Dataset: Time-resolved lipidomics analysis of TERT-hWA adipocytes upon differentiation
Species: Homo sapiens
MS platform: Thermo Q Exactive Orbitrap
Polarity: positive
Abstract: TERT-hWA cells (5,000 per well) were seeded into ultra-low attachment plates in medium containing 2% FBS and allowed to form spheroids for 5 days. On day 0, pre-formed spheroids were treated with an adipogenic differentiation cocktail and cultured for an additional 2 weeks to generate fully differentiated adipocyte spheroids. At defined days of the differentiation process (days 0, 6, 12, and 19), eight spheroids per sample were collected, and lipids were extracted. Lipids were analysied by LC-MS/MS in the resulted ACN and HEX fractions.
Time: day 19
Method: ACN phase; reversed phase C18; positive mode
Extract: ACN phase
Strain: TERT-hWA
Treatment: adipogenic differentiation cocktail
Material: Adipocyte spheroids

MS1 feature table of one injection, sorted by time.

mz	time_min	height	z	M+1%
777.814	12.03	3.8e4	-	-
344.207	12.03	3.4e4	-	-
750.539	12.07	1.6e5	1	37
772.524	12.07	8.7e4	-	-
630.806	12.07	4.5e4	-	-
328.321	12.07	4.5e4	-	-
286.275	12.07	4.1e4	-	-
326.254	12.07	3.9e4	-	-
631.471	12.11	1.1e5	-	-
276.120	12.11	4.6e4	-	-
286.202	12.11	4.4e4	-	-
348.239	12.11	4.1e4	-	-
330.170	12.11	3.4e4	-	-
352.234	12.16	4.8e4	-	-
444.288	12.16	4.1e4	-	-
752.560	12.20	1.5e5	1	40
612.558	12.20	9.6e4	-	-
766.575	12.20	6.7e4	-	-
882.484	12.20	6.5e4	-	-
474.489	12.20	6.3e4	-	-
317.136	12.20	4.1e4	-	-
563.466	12.25	1.7e5	-	-
814.497	12.25	1.2e5	-	-
342.301	12.25	4.7e4	-	-
390.249	12.25	4.6e4	-	-
730.540	12.25	3.6e4	-	-
452.338	12.25	3.5e4	-	-
679.432	12.29	1.7e5	1	44
772.622	12.29	1.5e5	1	53
397.184	12.29	4.3e4	-	-
641.513	12.34	1.4e5	-	-
636.558	12.34	1.1e5	-	-
359.255	12.34	4.6e4	-	-
294.265	12.34	3.8e4	-	-
406.330	12.38	3.3e4	-	-
838.634	12.43	5.5e4	-	-
297.169	12.43	3.8e4	-	-
796.586	12.47	5.1e4	-	-
330.171	12.47	3.6e4	-	-
366.265	12.47	3.5e4	-	-
803.545	12.52	3.8e4	-	-
770.571	12.56	1.1e5	1	59
768.589	12.56	4.4e4	-	-
427.847	12.56	3.5e4	-	-
276.879	12.56	3.5e4	-	-
377.327	12.61	4.5e4	-	-
316.249	12.61	3.6e4	-	-
680.584	12.65	1.8e5	-	-
335.175	12.65	4.2e4	-	-
322.296	12.65	3.6e4	-	-
814.633	12.70	1.4e5	1	47
551.553	12.70	7.4e4	-	-
562.819	12.70	6.2e4	-	-
455.314	12.70	4.2e4	-	-
476.906	12.75	4.0e4	-	-
480.159	12.75	3.8e4	-	-
720.591	12.79	8.8e4	-	-
358.854	12.79	8.1e4	-	-
325.200	12.79	4.0e4	-	-
468.816	12.79	3.8e4	-	-
647.466	12.84	1.6e5	1	38
654.568	12.84	1.5e5	1	45
402.825	12.84	3.4e4	-	-
277.142	12.88	4.2e4	-	-
768.553	12.93	1.1e5	-	-
717.564	12.93	5.4e4	-	-
488.505	12.97	6.8e4	-	-
878.587	12.97	4.2e4	-	-
302.233	12.97	3.8e4	-	-
255.121	12.97	3.7e4	-	-
258.171	13.02	4.6e4	-	-
273.139	13.02	4.4e4	-	-
327.382	13.02	4.2e4	-	-
640.835	13.06	6.4e4	-	-
492.442	13.11	7.7e4	-	-
366.264	13.11	4.7e4	-	-
300.254	13.11	3.9e4	-	-
360.311	13.11	3.8e4	-	-
320.244	13.11	3.5e4	-	-
759.639	13.15	1.5e5	1	44
419.353	13.15	1.4e5	-	-
943.737	13.15	9.8e4	1	91
590.552	13.15	8.6e4	-	-
316.176	13.15	4.4e4	-	-
297.169	13.15	3.6e4	-	-
355.281	13.15	3.6e4	-	-
763.605	13.20	9.6e4	-	-
494.831	13.20	6.7e4	-	-
326.269	13.20	4.3e4	-	-
420.260	13.20	4.3e4	-	-
309.284	13.20	4.0e4	-	-
333.000	13.20	3.9e4	-	-
415.186	13.20	3.8e4	-	-
786.254	13.24	9.6e4	-	-
258.207	13.24	5.3e4	-	-
286.274	13.24	4.4e4	-	-
276.181	13.24	4.3e4	-	-
470.813	13.24	3.8e4	-	-
284.186	13.24	3.7e4	-	-
754.577	13.29	6.7e4	-	-
